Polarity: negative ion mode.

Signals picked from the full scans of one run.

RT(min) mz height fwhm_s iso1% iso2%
19.16 333.120 7.7e3 21 - -
19.16 529.158 1.5e3 9 - -
19.20 274.166 2.6e3 14 - -
19.20 455.052 2.2e3 18 - -
19.20 687.216 2.0e3 16 - -
19.20 553.090 1.6e3 16 - -
19.20 612.290 1.5e3 9 - -
19.24 679.191 1.2e4 18 34 -
19.24 651.195 7.9e3 11 38 -
19.24 549.220 6.2e3 15 20 -
19.24 567.046 5.8e3 16 20 59
19.24 461.069 4.4e3 16 - -
19.24 383.052 2.4e3 18 - -
19.24 162.547 1.8e3 18 - -
19.24 483.084 1.6e3 18 - -
19.24 549.057 1.5e3 15 - -
19.28 674.205 7.6e3 18 31 -
19.28 191.056 6.8e3 53 - -
19.28 309.120 6.4e3 22 - -
19.28 701.173 6.1e3 18 - -
19.28 361.070 5.0e3 18 - -
19.28 673.177 4.4e3 11 - -
19.28 423.061 3.2e3 67 - -
19.28 389.182 2.4e3 11 - -
19.28 635.034 1.7e3 20 - -
19.28 363.067 1.5e3 13 - -
19.31 713.269 9.9e3 13 35 -
19.31 735.251 5.2e3 10 - -
19.31 351.130 5.2e3 24 14 -
19.31 727.249 2.0e3 10 - -
19.34 667.190 1.9e3 15 - -
19.38 457.100 3.3e3 67 - -
19.41 179.035 2.1e3 12 - -
19.44 695.185 9.6e3 14 37 -
19.44 409.076 7.7e3 16 - -
19.44 595.169 5.4e3 14 29 -
19.44 129.056 5.1e3 16 - -
19.44 517.125 5.1e3 16 - -
19.44 751.243 4.3e3 12 33 -
19.44 561.059 4.2e3 16 - -
19.44 170.544 3.7e3 14 - -
19.44 690.199 3.6e3 16 - -
19.44 563.055 3.0e3 12 - -
19.44 467.093 2.7e3 14 - -
19.44 501.160 2.4e3 8 - -
19.44 477.064 2.4e3 12 - -
19.44 717.166 2.2e3 10 - -
19.44 471.127 2.1e3 18 - -
19.44 591.130 2.0e3 18 - -
19.44 377.065 1.8e3 14 - -
19.44 831.235 1.7e3 14 - -
19.48 629.119 1.3e4 18 27 61
19.48 797.324 1.3e4 14 41 10
19.48 789.322 1.2e4 14 37 -
19.48 763.246 1.1e4 18 40 -
19.48 193.584 1.1e4 18 18 -
19.48 736.277 9.0e3 18 32 -
19.48 423.144 6.7e3 18 23 27
19.48 445.126 5.1e3 18 - -
19.48 758.261 3.9e3 14 - -
19.48 585.113 3.7e3 14 - -
19.48 697.107 2.5e3 18 - -
19.48 683.185 2.4e3 10 - -
19.48 469.091 2.2e3 18 - -
19.48 447.122 2.1e3 14 - -
19.48 768.305 1.7e3 18 - -
19.48 227.578 1.6e3 16 - -
19.48 1001.568 1.5e3 16 - -
19.51 523.142 7.6e3 18 25 -
19.51 857.311 2.0e3 12 - -
19.51 583.041 1.8e3 18 - -
19.51 409.149 1.8e3 16 - -
19.51 611.131 1.5e3 16 - -
19.54 621.117 1.0e4 17 30 58
19.54 515.139 1.0e4 17 22 -
19.54 401.146 9.5e3 21 22 -
19.54 567.194 6.4e3 61 - -
19.54 755.243 5.6e3 17 47 -
19.54 437.123 4.2e3 17 - -
19.54 750.258 4.1e3 15 - -
19.54 689.104 2.8e3 15 35 48
19.54 223.576 2.6e3 15 - -
19.54 583.127 2.3e3 17 - -
19.54 491.178 2.0e3 74 - -
19.58 497.131 1.7e3 49 - -
19.65 321.146 2.2e3 15 - -
19.69 1041.645 1.6e3 44 - -
19.73 502.157 1.9e3 11 - -
19.76 872.242 8.7e3 13 38 7
19.76 894.224 2.1e3 11 - -
19.76 651.288 1.9e3 24 - -
19.79 454.122 2.2e3 15 - -
19.79 343.104 2.1e3 18 - -
19.83 635.257 1.6e3 26 - -
19.83 635.182 1.6e3 59 - -
19.90 617.210 3.3e3 22 26 -
19.90 445.094 2.0e3 24 - -
19.90 553.068 1.7e3 15 - -
19.95 154.560 1.8e3 15 - -
19.98 1135.665 2.9e3 495 - -
